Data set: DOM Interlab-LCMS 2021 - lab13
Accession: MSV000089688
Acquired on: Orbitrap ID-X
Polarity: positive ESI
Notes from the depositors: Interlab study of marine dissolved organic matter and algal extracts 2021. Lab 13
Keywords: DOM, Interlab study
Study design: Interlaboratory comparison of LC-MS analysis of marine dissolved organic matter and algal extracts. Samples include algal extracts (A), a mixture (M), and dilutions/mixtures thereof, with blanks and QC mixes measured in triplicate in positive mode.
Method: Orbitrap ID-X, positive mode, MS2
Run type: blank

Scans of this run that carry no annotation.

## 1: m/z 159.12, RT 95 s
[51.01,5]
[52.22,5]
[53.58,5]
[55.57,5]
[55.99,100]
[56.28,5]
[61.60,5]
[62.85,5]
[64.51,5]
[70.12,6]
[73.01,22]
[77.01,9]
[83.02,7]
[91.04,19]
[97.06,13]
[99.14,8]
[108.06,18]
[115.09,61]
[115.18,5]
[118.08,12]
[130.21,6]
[136.08,27]
[154.11,6]

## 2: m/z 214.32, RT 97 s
[67.12,4]
[73.01,5]
[74.10,7]
[80.13,16]
[81.15,5]
[90.99,12]
[95.18,13]
[108.19,3]
[114.08,4]
[122.22,33]
[126.18,8]
[127.10,6]
[132.06,27]
[132.08,3]
[132.11,100]
[150.09,29]
[150.11,4]
[150.13,24]
[150.24,11]
[154.24,7]
[155.14,59]
[168.27,39]
[173.15,10]
[173.17,42]
[191.18,3]
[196.29,5]
[214.32,39]
[214.47,12]

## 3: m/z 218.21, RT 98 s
[55.99,22]
[60.10,3]
[91.04,4]
[97.06,5]
[105.09,10]
[106.58,2]
[108.06,4]
[115.09,100]
[119.06,3]
[126.09,3]
[129.08,9]
[132.11,3]
[133.11,16]
[136.08,12]
[137.09,3]
[138.12,6]
[149.12,4]
[154.11,10]
[159.12,3]
[167.15,7]
[173.12,3]
[173.54,4]
[173.55,4]
[177.15,94]
[195.18,64]
[218.22,12]
[218.32,44]
[218.37,4]

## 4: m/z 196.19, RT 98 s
[73.01,35]
[89.15,4]
[90.15,4]
[91.04,22]
[109.07,2]
[114.08,100]
[132.10,22]
[155.14,2]

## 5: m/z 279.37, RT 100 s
[57.13,2]
[81.15,1]
[131.17,1]
[149.17,16]
[172.09,8]
[173.22,1]
[173.54,5]
[195.13,1]
[201.25,2]
[206.13,1]
[216.13,3]
[216.15,3]
[219.27,41]
[220.17,1]
[220.28,1]
[234.15,9]
[239.16,1]
[256.13,1]
[279.37,100]
[279.51,2]

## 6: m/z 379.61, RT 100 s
[62.31,2]
[65.08,2]
[71.16,8]
[91.63,2]
[97.93,2]
[105.14,4]
[117.65,2]
[131.27,2]
[154.02,2]
[173.54,8]
[175.21,2]
[175.35,2]
[180.15,2]
[200.86,2]
[204.28,4]
[232.31,91]
[233.31,16]
[250.33,100]
[251.34,18]
[277.17,3]
[379.58,3]

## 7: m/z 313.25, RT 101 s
[68.81,4]
[80.97,4]
[81.15,5]
[85.04,41]
[91.14,20]
[103.07,9]
[142.47,4]
[149.17,6]
[156.75,4]
[173.54,9]
[173.55,11]
[175.07,15]
[193.10,54]
[198.77,5]
[203.20,5]
[211.13,41]
[216.14,8]
[221.12,34]
[231.12,6]
[234.17,5]
[239.15,21]
[249.15,76]
[267.18,100]
[268.16,6]
[268.18,5]
[272.19,6]
[285.20,4]
[290.21,11]

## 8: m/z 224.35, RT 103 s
[57.00,7]
[58.12,5]
[60.14,3]
[73.01,12]
[79.13,6]
[91.04,6]
[91.14,4]
[93.16,26]
[95.14,2]
[114.08,100]
[121.18,9]
[132.11,55]
[133.09,2]
[142.10,37]
[155.14,7]
[156.13,5]
[160.13,56]
[165.22,16]
[178.13,4]
[183.17,7]
[201.17,3]
[224.35,38]

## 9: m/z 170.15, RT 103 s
[51.89,2]
[52.51,3]
[55.11,3]
[55.99,38]
[67.20,2]
[83.17,2]
[89.06,3]
[93.15,7]
[97.06,32]
[108.27,3]
[112.10,3]
[115.06,2]
[115.09,100]
[118.15,2]
[118.26,3]
[129.08,63]
[129.10,5]
[129.15,2]
[138.12,3]
[147.11,18]
[147.13,4]
[170.23,4]
[170.26,22]
[170.29,5]
[170.32,5]

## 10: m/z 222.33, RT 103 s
[55.00,10]
[58.12,59]
[59.13,7]
[60.14,6]
[71.01,10]
[91.14,31]
[107.16,9]
[112.08,81]
[113.08,12]
[116.12,5]
[118.16,11]
[119.17,50]
[130.11,42]
[131.11,6]
[135.18,38]
[140.10,32]
[141.10,9]
[158.13,46]
[159.13,7]
[163.20,28]
[173.54,15]
[173.55,11]
[178.30,29]
[181.17,6]
[181.30,5]
[222.33,100]
[222.37,6]
[222.40,6]

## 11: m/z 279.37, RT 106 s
[57.13,2]
[98.01,1]
[113.27,1]
[118.08,1]
[149.17,14]
[172.09,8]
[173.54,4]
[173.55,2]
[201.25,3]
[206.13,1]
[216.13,4]
[216.15,4]
[219.27,44]
[220.28,1]
[234.15,10]
[239.16,1]
[257.19,1]
[279.37,100]
[279.51,1]

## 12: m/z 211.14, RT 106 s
[54.71,4]
[55.50,4]
[55.99,11]
[58.20,4]
[61.84,4]
[79.13,4]
[81.15,5]
[93.17,4]
[95.18,5]
[97.06,7]
[97.16,5]
[98.27,4]
[115.09,100]
[126.10,12]
[126.22,4]
[129.08,93]
[137.18,6]
[138.12,10]
[146.17,5]
[147.11,60]
[147.18,12]
[170.15,7]
[173.54,4]
[173.54,9]
[188.10,10]
[206.13,12]
[211.34,6]
[211.35,5]

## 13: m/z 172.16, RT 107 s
[51.65,2]
[51.88,3]
[55.11,3]
[71.20,3]
[72.00,25]
[72.12,5]
[73.01,8]
[76.06,3]
[77.01,2]
[87.74,3]
[90.03,27]
[91.04,4]
[92.83,3]
[93.13,7]
[95.55,3]
[108.06,54]
[109.21,5]
[126.09,26]
[131.10,100]
[131.18,5]
[149.12,62]
[158.65,3]
[172.16,3]
[172.25,5]
[172.28,5]
[172.30,3]
[172.32,3]
[172.34,6]

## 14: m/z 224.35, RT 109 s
[57.00,8]
[58.12,6]
[60.14,4]
[73.01,11]
[79.13,8]
[91.04,7]
[91.14,6]
[93.16,27]
[95.14,2]
[114.08,100]
[119.17,2]
[121.18,11]
[132.11,53]
[133.09,2]
[142.10,37]
[155.14,6]
[156.13,7]
[160.13,59]
[165.22,17]
[178.13,4]
[183.17,5]
[201.17,3]
[224.35,42]

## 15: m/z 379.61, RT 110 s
[71.16,6]
[105.14,5]
[142.33,2]
[173.54,7]
[204.28,3]
[232.31,73]
[233.31,10]
[250.33,100]
[251.34,17]
[305.45,2]
[316.20,3]
[316.24,2]
[316.56,2]
[318.84,2]
[349.60,2]

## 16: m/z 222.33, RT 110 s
[55.00,8]
[56.00,4]
[58.12,57]
[59.13,9]
[60.14,4]
[91.14,29]
[96.07,8]
[97.07,6]
[99.73,4]
[112.08,91]
[113.08,9]
[117.06,4]
[118.16,11]
[119.17,45]
[130.11,14]
[135.18,36]
[140.10,53]
[141.10,14]
[147.89,4]
[158.13,21]
[163.20,25]
[165.22,4]
[173.54,4]
[178.30,38]
[181.57,4]
[222.33,100]
[222.37,5]
[222.41,6]

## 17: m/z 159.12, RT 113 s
[53.39,6]
[55.99,100]
[60.96,6]
[61.22,5]
[63.44,5]
[69.45,5]
[73.01,20]
[75.66,6]
[77.01,8]
[81.40,6]
[81.86,5]
[91.04,23]
[91.06,5]
[95.04,6]
[95.18,9]
[114.08,6]
[115.09,70]
[118.08,5]
[120.20,5]
[126.09,9]
[127.70,5]
[129.08,5]
[136.08,16]
[154.11,15]

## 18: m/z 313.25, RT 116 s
[66.85,5]
[85.04,39]
[88.32,5]
[89.33,5]
[91.14,18]
[103.07,7]
[149.17,7]
[173.55,18]
[175.07,18]
[193.10,64]
[211.13,48]
[221.12,35]
[239.15,28]
[249.15,86]
[267.18,100]
[268.16,6]
[272.19,6]
[285.20,7]
[290.21,10]
[313.55,5]

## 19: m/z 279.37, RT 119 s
[57.13,2]
[149.17,14]
[172.09,8]
[173.54,2]
[173.55,2]
[193.11,1]
[201.25,2]
[206.13,2]
[216.13,3]
[216.15,4]
[219.27,51]
[220.28,2]
[234.15,14]
[239.16,1]
[257.19,1]
[279.37,100]
[279.51,1]

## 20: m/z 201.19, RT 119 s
[55.99,5]
[57.00,5]
[60.10,3]
[73.01,5]
[81.15,4]
[91.04,5]
[95.18,5]
[114.08,22]
[115.06,4]
[115.09,8]
[116.09,5]
[116.09,12]
[119.20,3]
[123.20,5]
[132.10,100]
[133.09,10]
[134.12,7]
[142.10,4]
[150.13,50]
[155.14,4]
[156.13,15]
[160.13,25]
[173.17,6]
[173.54,9]
[175.17,4]
[178.13,9]
[178.16,21]
[201.17,4]

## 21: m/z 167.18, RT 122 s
[55.11,2]
[57.02,6]
[57.09,7]
[75.12,4]
[85.04,100]
[103.07,24]
[107.19,3]
[121.10,11]
[126.10,2]
[126.11,5]
[139.13,2]
[144.14,6]
[149.17,4]
[149.24,2]

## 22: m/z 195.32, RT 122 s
[72.01,5]
[73.01,40]
[89.15,24]
[91.04,28]
[109.07,2]
[110.07,8]
[113.08,8]
[114.08,100]
[131.11,2]
[132.10,21]
[133.22,8]
[136.18,3]
[138.20,17]
[154.10,3]
[155.14,2]
[177.15,2]
[195.28,24]
[195.31,7]

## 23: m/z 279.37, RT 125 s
[57.13,2]
[149.17,16]
[172.09,10]
[173.54,4]
[188.10,1]
[201.25,2]
[206.13,1]
[216.13,4]
[216.15,4]
[219.27,43]
[220.28,2]
[234.15,10]
[239.16,1]
[257.19,1]
[279.37,100]
[279.51,1]

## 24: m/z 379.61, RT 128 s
[71.16,6]
[87.46,2]
[105.14,6]
[120.08,2]
[144.74,2]
[167.06,2]
[173.54,4]
[173.55,8]
[183.16,2]
[204.28,4]
[232.31,75]
[233.31,11]
[250.33,100]
[251.34,17]
[316.20,3]
[379.58,3]

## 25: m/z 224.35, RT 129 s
[57.00,6]
[58.12,7]
[60.14,4]
[73.01,12]
[79.13,11]
[91.04,7]
[91.14,5]
[93.16,34]
[95.14,3]
[114.08,100]
[119.17,4]
[121.18,15]
[132.11,52]
[133.09,3]
[142.10,38]
[155.14,7]
[156.13,6]
[160.13,57]
[165.22,20]
[178.13,4]
[178.16,2]
[183.17,6]
[201.17,4]
[224.35,54]

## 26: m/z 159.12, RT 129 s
[50.78,6]
[55.18,5]
[55.99,100]
[65.84,5]
[69.99,5]
[72.00,13]
[73.01,18]
[77.01,8]
[85.92,5]
[87.93,5]
[91.04,20]
[95.18,14]
[97.06,11]
[103.78,5]
[108.06,13]
[114.08,5]
[115.09,42]
[126.09,8]
[136.08,26]
[140.08,5]
[154.11,13]
[159.27,9]

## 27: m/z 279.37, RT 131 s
[75.28,9]
[81.38,8]
[85.04,18]
[149.17,15]
[150.18,17]
[169.59,8]
[171.08,28]
[172.09,71]
[172.74,8]
[173.54,23]
[175.89,9]
[181.30,8]
[188.10,16]
[189.11,18]
[193.11,9]
[194.12,100]
[198.12,15]
[199.11,10]
[202.25,14]
[212.15,25]
[216.13,94]
[216.15,21]
[217.17,24]
[219.27,17]
[220.28,41]
[234.15,21]
[235.19,12]
[240.14,10]

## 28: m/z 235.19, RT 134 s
[58.57,3]
[59.33,2]
[64.71,2]
[71.12,2]
[76.44,3]
[81.15,3]
[81.62,2]
[95.18,3]
[114.08,10]
[119.20,2]
[132.11,6]
[133.23,4]
[159.31,2]
[162.13,3]
[171.08,10]
[173.54,3]
[173.54,7]
[179.28,3]
[185.11,3]
[189.11,71]
[194.12,41]
[207.14,6]
[212.15,100]
[235.19,8]
[235.37,3]
[235.40,6]

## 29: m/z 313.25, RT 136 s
[79.05,6]
[80.74,6]
[85.04,46]
[85.59,6]
[86.03,6]
[89.49,6]
[91.14,29]
[93.10,6]
[95.18,6]
[98.63,7]
[116.38,6]
[145.03,6]
[149.17,14]
[169.01,6]
[173.54,26]
[175.07,24]
[193.10,61]
[197.09,7]
[203.10,7]
[211.13,42]
[221.12,39]
[239.15,18]
[249.13,10]
[249.15,76]
[250.51,6]
[267.18,100]
[290.21,10]
[303.72,6]

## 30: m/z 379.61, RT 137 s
[62.93,2]
[67.22,2]
[67.28,2]
[71.16,7]
[96.56,2]
[105.14,7]
[122.83,2]
[152.89,2]
[166.22,2]
[173.54,5]
[204.28,5]
[207.31,2]
[222.31,2]
[226.11,2]
[232.31,80]
[233.31,14]
[250.33,100]
[251.34,20]

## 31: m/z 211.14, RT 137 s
[55.99,11]
[56.44,4]
[56.48,4]
[91.09,4]
[97.06,23]
[102.94,4]
[105.14,4]
[105.17,5]
[112.10,6]
[115.09,64]
[119.15,5]
[126.09,5]
[126.22,5]
[129.08,100]
[133.20,4]
[137.23,4]
[147.11,32]
[147.18,11]
[151.22,8]
[165.29,4]
[170.13,5]
[170.15,4]
[170.27,6]
[173.54,6]
[188.10,20]
[211.31,5]
[211.34,5]
[211.35,4]

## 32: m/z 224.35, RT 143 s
[73.01,9]
[81.15,9]
[85.04,100]
[91.04,9]
[93.16,26]
[94.17,22]
[100.21,8]
[103.07,17]
[114.08,65]
[115.08,12]
[117.09,14]
[118.10,56]
[121.10,12]
[121.18,8]
[122.19,10]
[132.10,33]
[133.11,10]
[141.14,9]
[142.10,15]
[144.14,30]
[160.13,26]
[161.13,18]
[162.13,18]
[162.17,74]
[165.22,10]
[166.22,24]
[173.54,11]
[180.20,20]

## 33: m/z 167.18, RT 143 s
[57.02,9]
[57.09,5]
[75.12,2]
[79.13,2]
[85.04,100]
[103.07,26]
[107.19,3]
[121.10,13]
[126.11,4]
[144.14,7]
[149.17,4]
[149.24,2]
[167.24,2]
[167.27,3]

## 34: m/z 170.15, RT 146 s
[55.99,27]
[70.99,2]
[71.03,3]
[89.06,3]
[93.15,4]
[97.06,5]
[115.09,100]
[124.09,3]
[129.08,37]
[129.10,2]
[129.15,3]
[138.12,6]
[147.11,24]
[147.13,7]
[158.91,2]
[170.26,11]
[170.32,4]

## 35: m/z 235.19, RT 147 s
[54.97,3]
[55.76,2]
[56.16,2]
[62.94,3]
[69.06,2]
[72.71,2]
[103.55,2]
[114.08,9]
[171.08,38]
[173.54,6]
[175.25,3]
[189.11,28]
[194.12,100]
[194.30,3]
[212.15,28]
[220.67,2]
[235.37,6]
[235.40,3]

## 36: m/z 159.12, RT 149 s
[50.78,7]
[55.99,100]
[57.45,6]
[70.82,6]
[72.00,11]
[73.01,28]
[77.01,7]
[91.04,32]
[95.18,8]
[99.27,8]
[103.80,6]
[108.06,10]
[115.09,67]
[126.09,12]
[136.08,14]
[153.84,5]
[154.11,20]
[159.15,8]

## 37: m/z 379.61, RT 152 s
[71.16,5]
[105.14,5]
[173.54,7]
[173.55,4]
[188.52,2]
[192.15,2]
[232.31,69]
[233.31,11]
[250.33,100]
[251.34,13]
[316.20,4]
[379.58,2]

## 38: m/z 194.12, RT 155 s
[58.12,21]
[68.32,3]
[71.01,18]
[71.03,5]
[89.04,14]
[89.06,5]
[89.08,3]
[102.12,5]
[107.07,4]
[107.11,6]
[107.16,12]
[108.07,3]
[108.20,3]
[109.07,6]
[112.08,49]
[120.15,3]
[130.11,26]
[130.15,24]
[135.18,100]
[148.17,6]
[149.21,9]
[153.15,3]
[161.22,3]
[173.54,11]
[189.11,14]
[194.12,4]
[194.29,3]
[194.31,94]

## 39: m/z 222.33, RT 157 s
[56.00,4]
[58.12,61]
[59.13,6]
[69.34,4]
[71.01,6]
[71.91,4]
[73.51,4]
[85.09,4]
[91.14,29]
[107.16,6]
[112.08,49]
[113.08,8]
[118.16,9]
[119.17,49]
[130.11,19]
[135.18,38]
[138.18,5]
[140.10,15]
[141.10,4]
[158.13,34]
[159.13,4]
[163.20,24]
[173.54,17]
[178.30,46]
[182.74,4]
[222.33,100]
[222.37,7]
[222.41,5]

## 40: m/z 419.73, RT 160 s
[71.16,62]
[72.16,7]
[84.33,5]
[85.19,43]
[95.28,5]
[149.17,100]
[159.41,6]
[159.79,6]
[173.54,25]
[173.55,12]
[193.87,6]
[196.82,6]
[199.24,6]
[201.31,12]
[218.56,5]
[237.71,6]
[313.46,5]
[356.57,6]
[358.75,7]
[382.04,6]
[412.46,7]

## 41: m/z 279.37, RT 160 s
[57.13,2]
[149.17,14]
[172.09,10]
[173.22,1]
[173.55,4]
[195.13,1]
[201.25,2]
[206.13,1]
[216.13,4]
[216.15,3]
[219.27,41]
[220.28,1]
[234.15,12]
[257.19,1]
[279.37,100]

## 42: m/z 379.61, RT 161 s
[68.13,2]
[71.16,5]
[73.32,2]
[78.76,2]
[105.14,5]
[105.88,2]
[146.85,2]
[173.54,7]
[204.28,5]
[232.31,84]
[233.31,15]
[250.33,100]
[251.34,17]
[316.20,2]

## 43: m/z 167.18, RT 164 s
[57.02,8]
[57.09,5]
[85.04,100]
[103.07,27]
[107.19,5]
[121.10,13]
[126.11,4]
[144.14,6]
[149.17,2]
[167.27,2]

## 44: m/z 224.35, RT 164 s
[57.00,10]
[58.12,9]
[60.14,5]
[73.01,6]
[79.13,11]
[91.04,4]
[91.14,8]
[93.16,37]
[95.14,2]
[98.07,10]
[114.08,100]
[119.17,3]
[121.18,14]
[132.11,18]
[138.10,3]
[142.10,54]
[156.13,4]
[160.13,22]
[165.22,22]
[178.13,2]
[201.17,2]
[224.35,57]

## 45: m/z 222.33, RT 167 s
[54.76,3]
[55.00,4]
[58.12,45]
[59.13,6]
[60.14,3]
[71.01,3]
[74.65,3]
[91.14,30]
[107.16,3]
[112.08,39]
[113.08,6]
[118.16,8]
[119.17,36]
[130.11,18]
[131.11,3]
[135.18,35]
[140.04,3]
[140.10,15]
[158.13,21]
[163.20,21]
[172.42,3]
[173.54,5]
[178.30,35]
[190.66,3]
[193.47,3]
[216.67,3]
[222.33,100]
[222.40,8]

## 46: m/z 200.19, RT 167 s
[55.99,46]
[73.01,9]
[90.03,4]
[91.04,10]
[92.05,2]
[97.06,25]
[108.06,11]
[114.08,3]
[115.09,100]
[118.05,4]
[118.08,6]
[125.09,3]
[126.09,4]
[129.08,9]
[136.08,44]
[138.12,3]
[154.11,9]
[159.12,34]
[173.54,2]
[177.15,5]
[200.40,2]

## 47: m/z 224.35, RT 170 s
[57.00,7]
[58.12,10]
[60.14,6]
[73.01,11]
[79.13,13]
[91.04,6]
[91.14,9]
[93.16,49]
[95.14,5]
[114.08,100]
[119.17,6]
[121.18,20]
[132.10,56]
[133.09,3]
[142.10,34]
[155.14,7]
[156.13,8]
[160.13,54]
[165.22,32]
[178.13,4]
[178.16,2]
[183.17,5]
[201.17,5]
[224.35,77]

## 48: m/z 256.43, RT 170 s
[67.82,2]
[73.59,3]
[85.04,3]
[89.15,100]
[94.43,2]
[97.14,2]
[97.37,3]
[132.23,3]
[133.03,10]
[133.22,65]
[151.25,6]
[171.42,3]
[172.09,9]
[173.54,6]
[175.27,4]
[177.29,11]
[183.20,3]
[188.10,6]
[195.32,6]
[206.87,3]
[209.27,3]
[216.13,8]
[225.30,3]
[233.16,3]
[239.39,78]
[245.27,3]
[256.52,19]

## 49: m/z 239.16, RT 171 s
[89.15,100]
[133.22,39]
[151.25,3]
[177.29,4]
[195.32,4]
[239.39,11]

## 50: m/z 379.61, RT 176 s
[62.14,2]
[67.33,2]
[71.16,6]
[98.56,2]
[105.14,4]
[111.29,2]
[147.35,2]
[160.02,2]
[173.55,5]
[191.52,2]
[195.69,2]
[204.28,8]
[215.47,2]
[216.88,2]
[225.25,2]
[232.31,89]
[233.31,9]
[250.33,100]
[251.34,16]

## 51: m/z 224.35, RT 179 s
[57.00,6]
[58.12,11]
[60.14,6]
[73.01,11]
[79.13,14]
[91.04,6]
[91.14,9]
[93.16,48]
[95.14,5]
[114.08,100]
[119.17,5]
[121.18,20]
[132.11,53]
[133.09,2]
[142.10,33]
[155.14,6]
[156.13,8]
[160.13,53]
[165.22,31]
[173.55,3]
[178.13,4]
[183.17,6]
[201.17,4]
[224.35,82]
